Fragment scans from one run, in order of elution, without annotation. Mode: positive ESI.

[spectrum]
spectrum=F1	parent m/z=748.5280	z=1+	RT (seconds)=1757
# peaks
624.6080  95
607.6340  113
385.3390  52
186.0490  40
185.0880  122
184.0051  999
86.0890  29

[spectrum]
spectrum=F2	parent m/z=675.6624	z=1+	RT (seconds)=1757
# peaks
585.1160  28
584.7620  29
552.9980  639
525.9240  333
511.4221  26
510.8770  429
483.9580  175
469.4330  24
468.8280  585
456.5500  20
442.7670  72
441.7170  159
428.6951  25
428.1080  22
426.8000  511
426.3311  22
425.8020  50
408.1330  26
400.8881  110
400.4570  26
399.7491  150
399.2940  43
398.6960  67
384.8101  557
384.3510  33
372.8260  47
356.7570  232
338.1470  21
305.2641  22
185.0110  138
184.0181  999
89.0731  250
88.0661  874
86.0381  25

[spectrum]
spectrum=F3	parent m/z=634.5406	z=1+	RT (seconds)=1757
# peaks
617.8440  196
600.5240  999
579.4781  194
577.8050  170
553.9171  225
527.0440  258
512.6841  159
484.7261  156
469.8251  216
441.8071  198
427.7260  385
426.7661  207
386.0060  182
385.7010  157
383.9400  196
340.1870  236
339.2310  158
338.2661  894
337.2400  644
336.2840  149
335.3390  139
314.2041  205
313.1140  170
175.1741  252
159.1331  205
143.1310  128
136.0871  129
133.0660  279
120.9981  292
102.0520  125
96.9660  192
95.0310  484
93.1140  168
81.0251  162
79.0271  120
71.0500  121

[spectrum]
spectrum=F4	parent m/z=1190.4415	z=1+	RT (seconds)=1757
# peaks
783.7631  89
757.6840  114
707.3130  114
626.9761  155
623.0420  86
622.4720  110
620.9660  113
611.4150  139
589.8650  109
582.9730  102
571.4800  92
570.6400  545
570.2730  119
569.5040  149
548.2010  141
543.3430  99
527.8901  80
516.6890  89
513.6771  108
511.3920  82
502.5820  80
496.8000  157
474.9731  85
472.0930  88
386.7280  92
385.7800  121
372.9030  148
358.8581  133
347.2550  410
346.3621  999
299.9980  79
299.2340  325
207.1820  81
204.2550  129
109.0831  87
96.1050  89

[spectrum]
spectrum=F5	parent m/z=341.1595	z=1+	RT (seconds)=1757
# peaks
325.1261  190
324.8020  188
323.2760  30
322.8870  36
284.9910  26
284.2440  26
269.0301  49
238.9511  35
228.2540  30
205.1361  25
201.0130  29
189.1491  24
177.0620  26
151.0031  32
141.9700  30
135.1680  39
127.0411  32
123.1470  63
111.1000  29
103.0851  31
99.0520  999
97.1230  82
95.0400  117
91.0140  940
85.0920  74
83.0590  95
81.0910  116
75.1041  36
73.0291  917
70.9990  186
69.0150  95
66.9341  35
58.9471  21
57.9650  26
57.0251  278

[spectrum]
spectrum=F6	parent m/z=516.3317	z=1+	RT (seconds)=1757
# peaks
498.5000  80
498.0680  72
460.5220  70
460.2121  170
442.4110  72
421.9270  231
415.1470  78
413.6880  48
410.3300  64
405.2321  48
404.0760  139
402.2471  48
369.3811  178
355.3110  999
353.2660  53
339.1360  50
327.1500  568
271.3260  51
269.2820  49
263.9790  60
230.2000  55
201.1980  48
176.1510  48
173.0960  67
153.1111  49
136.9380  52
134.9460  52
127.0790  122
120.9011  51
119.1040  561
111.0170  139
109.0821  66
95.0471  79
88.0400  84
66.9350  50
56.9800  72

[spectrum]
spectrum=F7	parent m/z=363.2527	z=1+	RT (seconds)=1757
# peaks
345.2151  37
334.9910  27
317.2220  39
307.1651  26
306.8351  50
289.2390  27
251.0340  149
205.1970  22
184.0350  20
167.1430  23
163.1290  27
148.9290  999
145.0191  25
123.0800  41
121.0340  31
109.1420  20
107.0580  34
102.0641  36
95.1021  85
89.0160  21
81.0680  87
79.0061  24
66.9270  39
57.0390  414
55.0070  24

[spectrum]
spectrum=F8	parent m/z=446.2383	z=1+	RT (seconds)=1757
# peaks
390.1780  44
360.0230  999
358.9880  294
357.0740  39
343.8600  49
342.3160  38
341.9960  105
340.9420  45
326.0271  42
313.1291  35
268.9740  57
226.0131  55
224.9300  72
220.9170  33
208.8951  33
205.1340  243
204.0851  388
203.1210  410
186.1081  198
185.1070  132
168.0670  83
167.0180  127
150.0280  102
148.9940  175
140.0960  57
139.0350  84
123.1430  40
119.0890  40
111.0930  40
101.9960  38
99.0311  834
91.9640  55
91.0860  190
74.0161  32
57.9850  74
56.9220  173

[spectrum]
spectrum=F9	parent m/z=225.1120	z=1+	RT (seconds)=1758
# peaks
208.9710  28
207.1350  25
197.0580  25
165.0920  22
147.0350  57
137.0990  23
123.0760  28
111.0891  21
109.0890  61
105.0680  332
99.0570  30
95.1100  80
85.1180  35
82.9620  27
81.0441  431
79.0891  137
71.0841  58
69.0021  71
66.9880  41
57.0230  139
54.9180  999

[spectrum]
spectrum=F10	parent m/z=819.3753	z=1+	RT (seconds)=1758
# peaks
803.3790  164
761.5520  38
637.4581  34
343.8931  20
343.3871  516
342.9280  20
342.3640  314
184.0181  999
124.9880  24

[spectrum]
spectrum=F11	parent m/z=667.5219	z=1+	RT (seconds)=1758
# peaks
649.5270  48
611.5240  999
555.4180  818
541.4050  21
527.3781  46
499.4360  121
485.2941  59
471.3240  42
457.2700  66
443.2390  50
429.1180  41
97.0780  20

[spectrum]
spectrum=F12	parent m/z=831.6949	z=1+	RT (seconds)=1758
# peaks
774.6121  232
650.5891  556
628.6481  23
185.9881  78
185.0690  245
183.9870  999
146.9350  50
124.9171  23
86.0441  101

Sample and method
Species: Homo sapiens
Acquired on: Orbitrap Eclipse
Material: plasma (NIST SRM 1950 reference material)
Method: MS/MS in quadrupole linear ion trap
Study: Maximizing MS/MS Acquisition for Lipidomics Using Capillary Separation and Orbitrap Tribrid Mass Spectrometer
